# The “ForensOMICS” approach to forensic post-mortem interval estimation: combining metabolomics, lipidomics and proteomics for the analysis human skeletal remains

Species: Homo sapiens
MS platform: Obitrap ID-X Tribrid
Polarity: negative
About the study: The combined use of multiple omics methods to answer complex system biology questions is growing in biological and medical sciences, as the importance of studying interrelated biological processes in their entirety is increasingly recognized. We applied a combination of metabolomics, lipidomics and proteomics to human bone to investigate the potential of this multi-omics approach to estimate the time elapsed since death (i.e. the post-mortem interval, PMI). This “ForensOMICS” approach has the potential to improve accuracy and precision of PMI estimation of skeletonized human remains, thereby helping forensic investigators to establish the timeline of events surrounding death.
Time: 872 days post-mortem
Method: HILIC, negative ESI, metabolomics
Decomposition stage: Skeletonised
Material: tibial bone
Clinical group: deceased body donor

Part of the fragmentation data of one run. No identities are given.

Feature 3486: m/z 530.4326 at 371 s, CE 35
  84.0085 1.00
  92.8658 0.19
  134.8561 0.22
  189.9583 0.21
  191.1743 0.19
  323.0037 0.23
  352.3045 0.21
  520.7694 0.25

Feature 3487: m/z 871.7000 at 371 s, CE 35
  171.1016 0.13
  257.0399 0.10
  277.2161 0.15
  279.2319 0.17
  281.2469 0.36
  289.9926 0.11
  293.2112 0.18
  295.2259 0.22
  301.7531 0.10
  311.2212 0.21
  382.8835 0.10
  387.9710 0.11
  589.4452 0.14
  871.6988 1.00

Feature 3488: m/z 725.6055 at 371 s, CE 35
  113.0562 0.20
  126.9081 0.16
  134.1033 0.16
  167.0504 0.16
  279.2324 0.30
  400.3272 0.20
  428.3658 0.29
  446.2022 0.16
  446.3751 0.17
  491.5794 0.16
  516.9518 0.19
  627.7271 0.17
  707.6046 0.17
  725.6120 1.00

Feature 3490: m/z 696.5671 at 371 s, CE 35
  114.0839 0.40
  148.0801 0.37
  161.9518 0.39
  166.8736 0.43
  197.0991 0.44
  202.0847 0.50
  411.6672 0.43
  495.9141 0.50
  628.4595 0.65
  696.5677 1.00

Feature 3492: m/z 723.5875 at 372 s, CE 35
  136.1765 0.93
  185.0361 0.75
  197.0085 0.87
  268.1138 0.80
  365.8292 0.86
  400.0797 0.79
  429.4580 0.82
  538.7199 1.00
  551.5333 0.88

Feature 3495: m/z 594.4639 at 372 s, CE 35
  116.0346 0.98
  144.1498 0.92
  174.1714 0.99
  270.2751 0.98
  285.1761 0.98
  292.6813 0.95
  336.8349 0.95
  346.1059 1.00
  545.9483 0.99

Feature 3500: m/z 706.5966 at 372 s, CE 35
  99.0794 0.06
  107.9875 0.06
  128.1343 0.06
  159.8475 0.07
  228.8978 0.06
  315.1613 0.07
  335.9905 0.06
  344.6905 0.07
  386.3436 0.10
  404.3526 0.07
  560.5065 0.09
  642.5854 0.20
  660.5958 1.00

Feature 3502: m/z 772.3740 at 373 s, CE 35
  100.9329 0.35
  115.9201 0.22
  158.9745 0.48
  257.0117 0.09
  411.9420 0.10
  431.2884 0.11
  462.2848 0.59
  522.7444 0.10
  563.0255 0.12
  593.0800 0.11
  594.3810 1.00
  609.7798 0.11
  639.9173 0.11
  726.4785 0.55

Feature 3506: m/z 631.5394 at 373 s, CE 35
  112.0781 0.73
  116.0291 0.73
  146.8167 0.71
  528.4772 0.67
  544.1453 0.75
  555.4068 0.85
  585.5333 1.00

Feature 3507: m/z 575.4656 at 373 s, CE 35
  99.9332 0.24
  171.1016 0.41
  204.7707 0.22
  211.1326 0.82
  279.2317 0.73
  281.2471 0.71
  466.6888 0.21
  529.4229 0.23
  557.4194 1.00

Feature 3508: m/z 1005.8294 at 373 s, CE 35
  106.8494 0.08
  119.8396 0.10
  200.0813 0.13
  236.7568 0.13
  258.7362 0.15
  277.2154 0.25
  279.2315 0.71
  444.2279 0.16
  497.0484 0.16
  534.9542 0.16
  559.4705 1.00
  614.9702 0.18

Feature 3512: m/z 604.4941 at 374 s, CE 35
  88.0129 0.51
  109.9072 0.52
  113.8554 0.62
  114.9086 0.56
  173.9804 0.55
  310.2805 0.59
  314.0022 0.54
  398.8485 0.59
  558.4871 1.00
  604.4990 0.76
